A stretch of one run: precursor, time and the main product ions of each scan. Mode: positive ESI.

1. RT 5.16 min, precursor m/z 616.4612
117.0914 48
133.0701 38
135.1073 26
157.0822 26
171.0870 26
175.1289 53
234.0732 30
245.1425 30
267.1202 26
279.1938 26
299.1046 27
309.2180 27
315.1958 34
333.2564 29
344.2545 25
377.3079 26
419.2842 27
423.2297 31
458.2334 27
577.9315 27
600.4404 26
616.4635 100

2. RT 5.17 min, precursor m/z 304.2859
125.0338 33
143.0684 26
143.0993 18
163.1442 22
171.1182 21
190.0631 30
191.1829 20
231.1384 22
233.0615 27
235.0871 31
241.8344 8
245.1161 14
252.2163 16
269.2428 19
285.2790 20
286.2734 14
287.2766 22
304.2878 100

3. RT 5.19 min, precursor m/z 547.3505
108.0876 50
125.0992 42
189.1128 45
211.1388 41
213.1366 47
230.2475 36
245.1388 71
270.9972 36
359.2513 67
369.2256 68
387.2290 42
398.2096 36
401.2661 36
422.2363 36
442.1927 37
496.2913 36
511.3244 38
526.9952 58
527.4856 55
529.2886 39
529.3444 100
530.3372 37

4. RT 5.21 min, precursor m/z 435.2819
123.0831 63
125.0316 56
125.0960 52
131.0848 55
133.0678 59
139.0500 63
165.0490 38
203.1197 66
229.1419 34
249.1443 76
274.1644 70
301.2365 50
303.1787 41
321.0282 63
351.2162 63
353.2720 72
377.2229 51
397.1473 71
417.2717 100
427.2717 90
432.3492 39
433.2384 40

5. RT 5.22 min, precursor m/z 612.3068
110.0996 74
117.0907 75
133.8624 80
163.0756 100
165.1026 95
175.1148 70
187.1337 87
191.0619 79
211.0977 79
237.0786 84
310.2180 70
312.1292 70
317.1328 80
323.2047 72
350.1776 70
367.1635 71
401.2224 71
413.2854 75
443.1799 100
497.2042 74
562.3671 80
612.3027 83

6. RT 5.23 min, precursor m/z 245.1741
85.0666 36
121.1019 20
125.0939 26
135.1143 18
139.1157 28
155.1424 29
177.0405 31
180.1194 40
183.0608 28
187.9832 26
191.1884 27
193.1229 27
199.1755 27
209.1908 18
210.1925 30
227.1632 58
227.1992 32
228.2071 21
229.1811 34
245.1764 100

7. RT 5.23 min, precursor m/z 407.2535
115.0390 25
116.9187 27
121.0371 25
123.1207 23
139.0477 45
149.1329 31
182.0750 20
194.0827 26
229.1932 24
261.2141 24
310.9118 22
317.1046 21
325.1877 24
363.1786 22
375.2142 23
388.2739 31
389.2481 40
390.2487 33
391.0031 27
405.2184 23
405.2544 25
407.2558 100

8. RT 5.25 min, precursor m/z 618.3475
125.1117 46
135.1167 38
153.0966 43
155.1004 38
171.0967 39
183.1012 39
207.0428 41
220.0971 46
227.0943 49
269.1581 40
275.1332 41
413.2142 80
414.2186 43
432.1842 56
436.2520 41
461.2430 46
463.3416 38
583.3151 100
589.8494 40
599.3600 41
604.3101 41
615.2028 40

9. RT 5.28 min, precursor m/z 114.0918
85.2115 16
114.0920 100

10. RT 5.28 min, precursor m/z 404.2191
80.9465 36
125.1339 58
131.9763 50
163.0732 40
171.1028 43
175.0190 36
189.1243 49
191.0181 39
207.1859 53
217.8966 70
231.0813 52
266.2114 49
276.8969 38
280.1448 40
290.1547 52
331.1277 95
332.1289 62
332.1760 51
340.2571 50
387.1902 100
387.3130 37
402.1989 38

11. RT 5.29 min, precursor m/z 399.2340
107.0486 15
109.1049 14
151.1107 19
185.0106 12
193.1230 14
233.2073 16
245.1132 17
273.1353 8
287.0781 13
289.1499 16
301.0918 16
329.0385 6
337.2057 11
340.8587 5
345.2809 5
361.2643 19
364.2555 13
365.2312 13
366.9847 6
382.1582 10
397.2268 14
399.2341 100

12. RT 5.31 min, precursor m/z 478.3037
99.0467 51
107.0898 41
112.0333 53
125.0963 56
147.1102 45
189.1109 45
190.1070 45
200.1333 62
217.1499 43
245.1413 100
262.1498 50
273.1700 57
324.1418 42
338.1883 46
394.2212 45
398.2227 45
411.1706 49
425.1760 47
434.1245 43
442.0968 48
443.2657 92
461.2864 49

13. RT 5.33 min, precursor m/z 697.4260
173.1342 24
179.0909 26
225.1272 31
246.1379 23
273.1219 30
315.1886 23
341.1226 28
360.2859 25
371.2351 27
397.2383 22
437.1884 33
437.2320 23
438.2552 22
446.2064 24
449.2476 23
451.2259 29
512.3039 23
663.3247 23
678.4161 24
689.9075 28
695.4086 28
697.4260 100

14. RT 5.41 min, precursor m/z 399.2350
99.0427 15
109.1048 18
125.0960 13
140.0645 13
155.1077 16
161.1015 15
165.0004 15
170.1107 19
181.1265 15
219.0689 13
227.0403 13
244.9045 12
261.1336 13
288.1533 17
325.1589 14
327.2629 12
347.2115 14
347.2411 14
356.2674 16
357.1685 17
397.2167 23
399.2341 100

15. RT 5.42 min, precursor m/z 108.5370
87.0063 78
90.9457 36
98.5161 100
98.6553 13
98.8568 9

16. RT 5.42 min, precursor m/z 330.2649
83.0834 39
99.0823 29
122.0773 42
147.1126 39
149.0607 100
150.8101 36
152.1436 31
173.1195 44
177.1621 32
195.1725 31
211.1330 47
240.2664 35
254.9069 44
268.2585 37
269.2753 51
276.1726 44
279.2702 30
283.1438 31
295.2306 74
296.2318 35
311.2499 31
328.2562 40

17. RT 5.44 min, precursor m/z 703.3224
161.1292 12
188.0131 16
189.0913 15
217.1195 13
221.0831 12
227.0792 15
227.1271 12
260.1675 14
335.2261 12
363.1556 100
364.1599 36
365.1334 15
366.1318 12
367.1481 12
369.1621 12
381.1646 56
382.1738 18
383.1767 12
393.3097 13
482.9501 12
524.2653 15
648.4031 12

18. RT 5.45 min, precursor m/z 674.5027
117.0894 42
118.0952 48
133.0838 66
135.1027 44
176.1332 45
227.1302 49
243.0538 49
280.1113 59
315.2557 52
323.1617 47
329.2330 45
335.2953 44
336.2164 48
337.1050 75
366.2650 47
375.2024 51
393.3018 65
394.3157 42
437.2487 44
525.3441 42
617.2007 46
674.4962 100

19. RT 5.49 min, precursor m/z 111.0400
78.8074 50
96.5090 38
98.5143 54
99.5121 57
99.5280 100
108.5345 53
111.0402 43

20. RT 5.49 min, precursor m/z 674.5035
87.0452 55
117.0906 96
174.1191 57
175.1068 58
209.1100 49
215.0680 55
219.1364 48
233.1706 46
285.1341 47
317.2069 47
359.2113 50
375.1736 57
400.1000 58
434.3022 50
467.3076 51
489.2482 47
581.5400 49
614.7829 52
619.8357 49
657.4651 65
659.4136 49
674.4959 100

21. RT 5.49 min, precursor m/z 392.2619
95.0867 58
109.0694 65
125.0982 66
131.0733 47
167.0366 54
208.9606 44
213.1104 54
229.1929 50
231.1201 56
255.9711 51
263.0774 43
291.2525 57
306.1139 57
321.1599 47
343.1486 53
352.2860 49
355.1372 48
355.2736 45
357.0857 45
357.2660 100
359.7465 50
375.2715 47

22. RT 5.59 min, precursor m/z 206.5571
105.0343 100
106.8554 12
144.0140 6
146.9729 20
160.9842 16
179.0091 26
180.0102 20
195.0504 27
195.9039 8
196.0542 20
197.0097 25
200.9274 12
204.0560 37

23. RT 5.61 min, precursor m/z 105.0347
95.0501 33
105.0353 100

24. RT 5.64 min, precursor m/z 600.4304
81.0700 33
101.0596 100
137.0949 31
143.1064 30
177.1119 30
177.1622 28
215.1534 31
217.1196 31
217.1431 41
225.1274 27
239.1216 31
245.1318 28
278.1287 30
298.2012 28
311.1888 34
317.1860 27
411.2109 28
441.2654 31
442.2724 28
519.3522 32
567.3140 33
600.4244 57

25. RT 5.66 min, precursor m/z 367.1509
109.0654 25
113.0963 36
139.0851 23
157.1221 30
166.9722 32
189.0968 29
191.0674 27
209.0843 20
229.1569 23
245.1472 19
255.9904 20
257.2068 24
263.0904 21
305.2452 23
312.2521 29
313.2682 22
325.1948 29
347.1745 20
349.2779 23
365.2289 27
365.2575 26
367.1518 100

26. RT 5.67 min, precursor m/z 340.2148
85.0989 8
95.0857 6
97.0939 8
99.1318 6
109.0971 6
123.1207 6
158.0474 31
159.0596 7
178.2301 10
183.1743 100
183.2014 7
184.1763 11
200.2014 7
239.0909 7
247.1434 8
250.1339 8
263.0809 6
275.1727 6
310.1377 7
323.1916 26
338.1847 8
340.2161 26

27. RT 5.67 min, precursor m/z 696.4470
124.0843 7
136.0866 8
158.0457 8
183.1119 8
183.1750 26
184.1742 13
275.1530 14
293.1626 7
323.1873 9
333.1694 7
336.9958 10
340.2152 100
341.2178 24
367.1552 8
379.1457 13
379.2490 7
429.2672 7
489.2531 7
548.3602 7
623.3851 7
693.4086 9
694.3981 8

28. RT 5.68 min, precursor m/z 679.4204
121.0691 29
153.0916 25
158.0469 28
164.8831 31
169.0443 23
177.0670 26
183.1721 40
227.1363 31
319.2216 23
323.1924 34
340.2175 100
343.2153 25
345.1786 56
367.1521 38
367.2320 24
402.1190 28
411.2674 24
414.2278 24
597.4100 25
617.2556 23
624.4279 23
643.3616 29

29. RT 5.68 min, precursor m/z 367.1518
92.0544 11
126.1076 12
165.1627 17
166.9770 11
177.0961 10
183.1791 12
205.1193 17
257.2168 39
258.2186 15
259.2098 12
267.1593 10
331.2093 17
331.2472 42
332.2520 14
333.2456 16
349.1889 12
350.2373 17
351.2462 13
365.1400 17
365.1666 12
365.2274 15
367.1500 100

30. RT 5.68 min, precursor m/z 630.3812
163.0046 42
169.0882 42
183.1738 45
190.0577 45
212.1280 51
227.1260 48
233.1709 61
254.1523 42
255.2277 41
265.1453 42
283.1440 50
305.2072 50
337.0998 55
339.8904 42
351.2537 46
381.2803 44
425.2485 65
441.2350 45
576.3175 55
593.3209 43
613.3670 100
615.3605 50

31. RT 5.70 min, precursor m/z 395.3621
87.0472 28
99.1240 43
156.0770 59
157.0674 35
195.1276 42
196.9729 31
197.1996 53
223.1275 31
239.1340 28
254.1523 35
257.1414 31
273.1419 28
297.2482 29
298.2494 24
333.1986 27
353.7395 34
356.9923 30
375.2683 37
377.3650 50
379.1547 35
393.2622 28
395.3651 100

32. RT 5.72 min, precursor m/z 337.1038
81.0718 35
147.1223 40
171.1053 30
177.1358 51
178.0975 30
196.1264 36
224.9395 37
238.1727 18
271.2298 38
274.1876 30
275.2222 28
301.1746 12
305.1342 27
319.1931 25
321.1780 27
321.2649 34
322.2620 13
323.2799 29
337.1081 100

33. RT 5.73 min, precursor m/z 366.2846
80.9483 69
98.9874 71
123.0567 100
137.0553 52
159.0643 77
192.9600 90
199.1615 79
249.0943 35
253.2435 19
257.2133 95
263.1970 60
267.2243 45
268.2424 75
287.1218 49
303.1892 44
307.2213 31
324.0023 62
329.2729 45
331.2415 56
332.7740 21
350.2187 68

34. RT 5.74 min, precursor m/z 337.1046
105.0688 26
123.1184 20
125.1338 26
143.0897 39
157.1220 23
167.0650 27
171.1364 21
183.1709 19
193.1228 25
202.0388 20
246.9370 39
264.1199 32
274.2203 32
303.8817 32
313.1660 21
315.1815 31
316.2695 30
320.2130 37
322.2538 23
335.1751 39
335.2070 21
337.1083 100

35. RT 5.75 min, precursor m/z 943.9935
165.1306 35
222.0803 31
255.2275 33
285.1040 29
332.1213 35
332.9515 31
361.2111 27
373.0030 38
411.2308 36
421.4402 35
425.2564 57
481.3089 29
485.3471 33
498.8366 37
546.3552 28
591.3658 35
746.4474 33
750.4611 29
852.1575 33
908.4365 36
909.4554 30
943.9988 100

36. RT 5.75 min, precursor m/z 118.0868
118.0858 100
118.1254 19

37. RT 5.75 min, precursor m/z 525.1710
93.0718 27
105.0688 26
123.0809 29
124.0842 37
151.0714 24
163.1441 30
179.1787 26
217.1341 31
221.1895 23
231.1232 32
237.1458 23
254.1806 23
299.2180 27
345.9310 24
377.2653 25
395.1412 23
397.6862 25
435.3143 24
435.7286 30
482.1902 25
489.3715 23
525.1722 100

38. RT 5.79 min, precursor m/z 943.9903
149.0915 38
201.0933 36
289.0549 28
296.0969 28
318.1424 34
357.1483 40
366.1698 32
367.3157 33
446.3492 34
447.2652 32
455.2380 31
533.2704 29
541.3020 36
597.1811 32
632.3157 31
687.3669 28
724.9017 40
784.5327 31
888.5581 38
897.6060 34
942.4684 34
943.9855 100

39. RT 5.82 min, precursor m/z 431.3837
114.0496 10
118.0887 13
125.0338 12
145.1038 11
175.1016 14
185.1294 9
197.1521 13
218.0344 14
225.2108 11
281.1370 12
316.7081 18
319.2853 10
326.3018 100
327.3107 36
330.2004 12
334.2805 11
370.1674 14
371.2429 11
398.9280 12
405.1341 18
411.1744 10
431.3899 26

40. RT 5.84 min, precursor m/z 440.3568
99.0467 35
102.0527 35
153.1236 29
161.0990 32
173.1479 100
181.0865 31
197.0909 41
295.2186 31
300.2334 31
339.2859 31
341.2772 29
364.1074 33
375.2296 32
399.7983 32
404.1506 36
404.2025 35
422.2203 31
423.3287 46
424.3307 32
425.3755 38
438.3346 51
440.3516 67

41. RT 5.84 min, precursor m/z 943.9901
185.0430 36
219.0572 33
243.1625 40
265.0223 39
333.2093 37
391.1996 39
399.1812 34
421.1589 35
423.2540 35
442.3936 30
453.3275 40
467.1105 36
471.7579 39
536.3326 31
601.2936 31
605.3725 41
692.0401 40
699.1812 45
855.2714 41
880.7658 37
893.3474 32
944.0000 100

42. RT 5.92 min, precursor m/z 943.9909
197.1355 54
227.2021 46
240.0539 45
279.1607 58
341.2625 45
345.0518 82
363.2961 54
405.7508 69
467.2608 54
487.2456 66
501.2374 50
538.9139 54
562.3532 49
601.4886 48
611.4216 54
612.3559 47
612.7987 47
788.4637 46
873.8061 63
892.8899 70
900.5274 46
943.9932 100

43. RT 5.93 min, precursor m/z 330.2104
91.0614 33
149.0212 35
149.0591 62
161.1596 33
163.0762 100
199.1082 37
215.8473 23
237.2256 14
258.2249 35
259.2418 41
269.2494 46
274.1612 26
295.2186 35
313.1803 40
315.8633 43

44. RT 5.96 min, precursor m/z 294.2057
109.1008 100
151.1474 71
171.1366 72
205.1593 60
212.1223 82
229.1722 42
232.8397 49
237.2227 88
239.2303 71
243.1502 89
247.1998 82
251.0781 52
253.2103 88
272.1900 58
275.2031 94
294.2086 68

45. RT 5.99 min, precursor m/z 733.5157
95.0868 25
146.1330 23
159.0969 25
171.1028 23
225.1484 26
241.2105 28
258.1006 25
259.1504 23
318.2776 24
319.2181 25
341.2700 23
344.2511 23
363.3339 69
367.2476 26
369.2618 24
383.1460 23
421.3360 100
422.3495 41
425.2036 23
599.2581 23
601.3281 24
717.4022 24

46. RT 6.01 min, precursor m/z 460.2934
101.0590 33
120.0541 24
139.1133 24
157.0997 31
167.1087 31
192.0746 23
195.1171 67
195.1366 28
232.1338 23
244.1026 30
298.6751 37
301.1504 23
315.2004 27
363.3100 100
364.3009 23
365.9913 33
382.3485 29
385.9877 32
405.3344 23
419.0808 30
441.1526 23
443.7452 49

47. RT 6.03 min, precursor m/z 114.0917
80.0369 49
114.0919 100

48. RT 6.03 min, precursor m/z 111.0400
79.0211 42
98.5159 100
99.5122 67
99.6789 17
108.5450 16

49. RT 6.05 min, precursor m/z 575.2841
143.1064 16
221.1600 18
237.1460 19
247.1246 22
258.1547 21
321.1673 18
333.1585 19
358.1612 17
377.2539 16
399.2261 16
403.2479 17
423.1071 16
435.2352 17
437.3612 24
453.2766 16
455.3265 20
456.4013 17
477.2704 18
519.1845 16
539.3246 16
573.3046 18
575.2841 100

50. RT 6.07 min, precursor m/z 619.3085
82.0754 19
171.1416 15
182.1259 15
227.1361 19
230.8181 19
233.0797 14
265.1419 16
267.9330 16
281.1337 16
285.1309 15
311.2553 13
331.2090 15
339.2089 14
500.3474 17
501.3573 19
521.2972 16
539.3383 23
552.6837 15
601.3287 22
602.3028 14
617.3539 14
619.3093 100

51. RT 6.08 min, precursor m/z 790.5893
117.0900 36
165.1265 30
194.0771 32
234.0853 39
255.2403 28
283.1773 29
288.2039 34
308.1906 43
311.2505 40
351.1528 30
364.3007 32
390.3074 29
399.7186 28
429.1599 29
437.1573 36
445.2328 40
560.8218 36
619.1235 32
686.2627 39
695.4509 35
771.4030 30
790.5858 100

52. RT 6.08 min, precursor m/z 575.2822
116.0390 23
125.0938 29
151.1497 24
163.1492 29
209.1561 29
241.1145 24
261.2139 29
263.0807 49
270.1764 24
271.2296 31
297.2783 24
331.2814 27
451.2078 24
455.3161 27
473.2787 25
523.3281 26
535.2694 24
538.3397 25
540.3128 24
557.3623 26
573.3287 24
575.2850 100

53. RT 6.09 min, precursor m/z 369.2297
85.1033 95
99.1199 46
107.0704 81
111.0423 47
113.1294 100
127.1510 47
147.0884 50
189.0230 36
266.9998 43
268.2626 43
282.2824 67
286.2565 33
309.2034 35
311.2587 33
327.1549 38
327.1873 39
329.1680 41
337.9504 38
348.1572 40
351.2533 49
366.8015 40
367.2487 43

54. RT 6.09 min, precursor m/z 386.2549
77.0089 43
85.0995 42
86.1037 50
107.0719 99
127.1500 47
128.1516 47
129.0624 42
144.0353 65
145.0846 56
205.0366 53
209.1906 65
254.2566 45
289.2715 100
289.3229 47
290.2751 47
316.2483 41
323.1938 44
338.1186 57
347.6820 53
357.0407 50
369.2354 47
370.2170 41

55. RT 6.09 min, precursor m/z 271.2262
125.0938 51
126.1008 64
145.8614 7
203.0630 42
207.2171 68
217.2015 45
225.2177 100
254.1774 36
269.1970 45

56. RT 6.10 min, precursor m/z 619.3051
95.0499 11
107.0855 13
152.0847 14
167.0983 11
177.1091 11
185.1889 10
187.1445 11
223.0975 14
265.1645 12
283.1739 11
317.2022 10
331.1040 12
463.2470 11
471.3215 11
499.3595 14
564.3817 11
581.3628 12
585.5933 14
600.3965 16
601.3126 11
617.3587 11
619.3048 100

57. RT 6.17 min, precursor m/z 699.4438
105.0688 11
124.0819 19
133.1013 11
167.1086 11
177.1144 12
256.1524 12
281.2469 13
297.2511 11
302.0788 13
323.2580 12
399.1780 11
427.1482 11
435.1560 11
457.2158 11
536.2814 13
543.2832 12
552.0386 15
601.4752 22
605.4241 28
657.5822 23
681.4588 12
699.4386 100

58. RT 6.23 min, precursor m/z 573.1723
105.0526 20
109.1028 20
131.0666 26
136.1260 22
137.0925 22
159.1269 22
191.1417 19
203.1169 26
209.1332 21
220.1236 26
227.1482 20
232.1368 19
247.9315 20
257.1559 20
337.2603 22
357.1160 22
371.1664 23
431.1597 19
460.2101 25
502.2615 25
519.3611 20
573.1746 100

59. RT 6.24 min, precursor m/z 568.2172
89.0617 25
105.0342 29
134.1064 23
149.0603 78
194.0965 27
219.8376 25
226.1187 26
239.1246 26
313.2999 26
325.1375 25
335.2990 30
342.1075 27
364.2667 24
452.2149 39
485.8993 28
487.3592 100
487.4386 32
488.3724 43
500.2809 26
559.4952 25
565.3534 23
565.4612 29

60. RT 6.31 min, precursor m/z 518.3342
84.0465 12
125.0938 12
127.1455 13
133.0848 39
161.9884 16
192.1131 13
193.1173 13
195.1198 16
199.1306 11
239.1486 34
240.1546 14
253.1548 12
333.1439 12
357.2174 12
407.1854 11
421.3518 100
438.3816 70
439.3845 23
467.3380 12
481.3047 13
484.3274 14
504.2459 12

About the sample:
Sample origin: Homo sapiens
Instrument: maXis
This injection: time: week 5.5; method: C18 positive ESI, maXis Q-TOF; material: skin swab, Arm; clinical group: healthy; treatment: common beauty products applied
Project: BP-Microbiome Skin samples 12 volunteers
